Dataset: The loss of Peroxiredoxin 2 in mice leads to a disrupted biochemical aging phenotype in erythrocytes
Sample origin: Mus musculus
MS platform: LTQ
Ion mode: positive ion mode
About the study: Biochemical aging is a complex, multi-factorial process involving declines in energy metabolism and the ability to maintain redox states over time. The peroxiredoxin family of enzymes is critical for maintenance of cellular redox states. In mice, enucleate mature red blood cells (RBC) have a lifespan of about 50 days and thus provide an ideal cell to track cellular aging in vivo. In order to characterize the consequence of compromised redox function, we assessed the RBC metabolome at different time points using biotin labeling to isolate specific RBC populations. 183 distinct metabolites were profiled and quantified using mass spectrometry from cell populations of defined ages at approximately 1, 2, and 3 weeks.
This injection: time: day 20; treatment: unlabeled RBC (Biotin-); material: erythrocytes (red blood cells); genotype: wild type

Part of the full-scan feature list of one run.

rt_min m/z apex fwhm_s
6.31 230.1 3.1e4 13
6.31 546.1 3.0e4 2
6.31 225.1 2.9e4 23
6.31 290.1 2.2e4 6
6.31 281.1 2.1e4 13
6.31 270.1 2.1e4 8
6.31 314.1 2.1e4 13
6.31 321.7 2.1e4 8
6.31 238.1 1.9e4 8
6.31 372.7 1.8e4 4
6.31 223.1 5.1e4 23
6.31 325.3 4.1e4 22
6.31 292.1 2.4e4 6
6.31 288.1 2.4e4 5
6.31 274.1 2.4e4 8
6.31 232.0 2.3e4 3
6.31 339.2 2.0e4 10
6.31 317.1 1.8e4 11
6.31 529.0 1.5e4 2
6.31 497.3 1.3e4 2
6.31 379.3 1.3e4 4
6.32 114.2 5.7e4 32
6.32 231.1 3.2e4 7
6.32 383.4 3.1e4 4
6.32 243.1 2.7e4 9
6.32 227.1 2.6e4 11
6.32 340.4 1.9e4 11
6.32 275.0 1.3e4 7
6.32 333.1 1.2e4 3
6.33 202.0 7.1e4 14
6.33 336.4 4.4e4 5
6.33 385.4 3.7e4 9
6.33 363.2 1.6e4 10
6.33 335.1 1.4e4 5
6.33 364.4 1.1e4 4
6.33 416.0 1.1e4 2
6.33 171.2 6.8e4 9
6.33 338.0 3.4e4 7
6.33 412.8 3.1e4 4
6.33 283.1 2.6e4 4
6.33 387.4 1.7e4 9
6.33 404.2 1.4e4 2
6.33 122.2 1.1e4 4
6.34 186.1 7.5e4 29
6.34 224.0 5.8e4 19
6.34 207.1 3.6e4 6
6.34 188.1 3.4e4 15
6.34 284.1 2.6e4 12
6.34 273.1 2.3e4 8
6.34 237.1 2.1e4 12
6.34 264.0 1.7e4 15
6.34 361.3 1.4e4 2
6.34 453.2 1.3e4 6
6.34 429.9 1.2e4 4
6.35 268.1 2.8e4 11
6.35 285.1 2.7e4 14
6.35 312.0 2.6e4 2
6.35 269.1 2.5e4 10
6.35 368.4 2.4e4 8
6.35 228.1 2.3e4 9
6.35 309.9 2.1e4 10
6.35 338.9 1.8e4 4
6.35 524.5 1.4e4 2
6.35 332.9 1.3e4 4
6.35 482.8 1.3e4 6
6.35 388.2 1.2e4 8
6.35 212.1 5.3e4 17
6.35 220.0 4.8e4 2
6.35 286.1 4.0e4 6
6.35 192.0 3.6e4 20
6.35 214.1 3.4e4 9
6.35 255.1 3.4e4 11
6.35 256.1 2.8e4 11
6.35 233.1 2.7e4 18
6.35 383.4 2.6e4 7
6.35 254.1 2.6e4 17
6.35 303.0 2.2e4 5
6.35 316.1 2.1e4 12
6.35 495.3 1.9e4 5
6.35 331.0 1.8e4 4
6.35 803.9 1.6e4 3
6.35 404.6 1.4e4 2
6.36 526.3 4.2e4 2
6.36 280.1 3.9e4 11
6.36 245.1 3.5e4 10
6.36 239.1 2.4e4 24
6.36 363.7 2.2e4 5
6.36 266.0 1.9e4 9
6.36 405.2 1.5e4 5
6.37 323.3 3.4e4 11
6.37 412.5 3.1e4 4
6.37 134.2 2.9e4 23
6.37 262.0 2.6e4 8
6.37 241.1 2.3e4 16
6.37 390.4 2.2e4 6
6.37 250.0 2.0e4 18
6.37 468.9 1.1e4 9
6.37 471.9 1.1e4 2
6.37 271.1 2.5e4 23
6.37 252.1 1.8e4 11
6.37 315.1 1.8e4 5
6.37 351.1 1.5e4 2
6.37 328.1 1.3e4 6
6.37 414.3 1.1e4 4
6.38 124.1 7.2e4 31
6.38 297.1 3.5e4 17
6.38 282.1 1.9e4 11
6.38 415.5 1.6e4 3
6.39 136.2 7.7e4 18
6.39 278.3 7.4e4 2
6.39 170.1 5.7e4 20
6.39 193.1 5.2e4 11
6.39 295.1 4.6e4 8
6.39 336.2 4.5e4 2
6.39 211.0 4.2e4 29
6.39 162.1 4.1e4 23
6.39 143.2 4.0e4 36
6.39 309.0 3.4e4 8
6.39 313.0 3.3e4 11
6.39 159.1 2.8e4 40
6.39 156.1 2.8e4 2
6.39 272.1 2.6e4 14
6.39 242.1 2.2e4 12
6.39 258.1 2.0e4 16
6.39 441.1 1.8e4 3
6.39 123.2 3.9e4 14
6.39 216.1 2.8e4 11
6.39 126.2 2.7e4 4
6.39 287.0 2.6e4 14
6.40 299.0 3.5e4 14
6.40 259.2 2.8e4 3
6.40 265.1 1.7e4 21
6.40 347.9 1.1e4 9
6.40 446.9 1.1e4 2
6.41 526.2 4.3e4 13
6.41 298.0 3.6e4 15
6.41 253.1 1.9e4 17
6.41 236.0 2.2e4 17
6.41 378.4 1.1e4 2
6.41 363.2 1.1e4 3
6.42 453.6 1.4e4 3
6.42 387.4 1.1e4 3
6.43 328.7 1.2e4 4
6.43 209.2 5.1e4 23
6.43 340.1 1.5e4 4
6.44 411.1 6.4e4 2
6.44 375.4 2.0e4 27
6.44 317.9 1.5e4 7
6.45 345.1 1.1e4 2
6.45 540.2 1.3e4 9
6.45 373.4 1.1e4 4
6.46 259.8 4.2e4 18
6.46 805.8 3.9e4 10
6.46 300.0 2.1e4 8
6.47 370.4 2.5e4 14
6.47 322.4 1.3e4 9
6.47 327.1 1.3e4 6
6.47 222.0 2.7e4 32
6.49 453.8 1.3e4 2
6.49 374.6 1.0e4 6
6.50 804.8 2.5e4 7
6.50 305.0 1.0e4 5
6.50 289.0 1.1e4 4
6.51 317.1 1.1e4 7
6.51 341.4 1.0e4 2
6.52 265.1 1.3e4 14
6.53 409.0 1.9e4 4
6.54 183.1 5.0e4 29
6.54 125.2 1.5e4 40
6.54 383.3 1.2e4 8
6.56 328.9 1.1e4 5
6.57 411.8 3.0e4 8
6.58 295.7 1.7e4 3
6.61 312.3 1.0e4 3
6.65 410.2 1.6e4 11
6.65 806.0 1.1e4 2
6.65 131.1 6.7e4 2
6.65 116.2 6.4e4 2
6.65 145.1 6.4e4 9
6.65 128.2 5.4e4 2
6.65 115.2 5.3e4 6
6.65 103.2 4.2e4 19
6.65 146.2 3.8e4 27
6.65 144.2 3.6e4 3
6.65 117.1 3.4e4 26
6.65 138.2 3.3e4 14
6.65 120.1 3.2e4 6
6.65 118.1 3.2e4 16
6.65 411.0 2.9e4 10
6.65 158.2 2.9e4 14
6.65 113.1 2.7e4 3
6.65 133.1 2.6e4 37
6.65 132.1 2.6e4 7
6.65 156.2 2.5e4 9
6.65 140.1 2.3e4 2
6.65 141.2 2.3e4 25
6.65 142.2 2.0e4 4
6.65 122.2 1.9e4 4
6.65 110.2 1.4e4 2
6.65 112.2 1.4e4 3
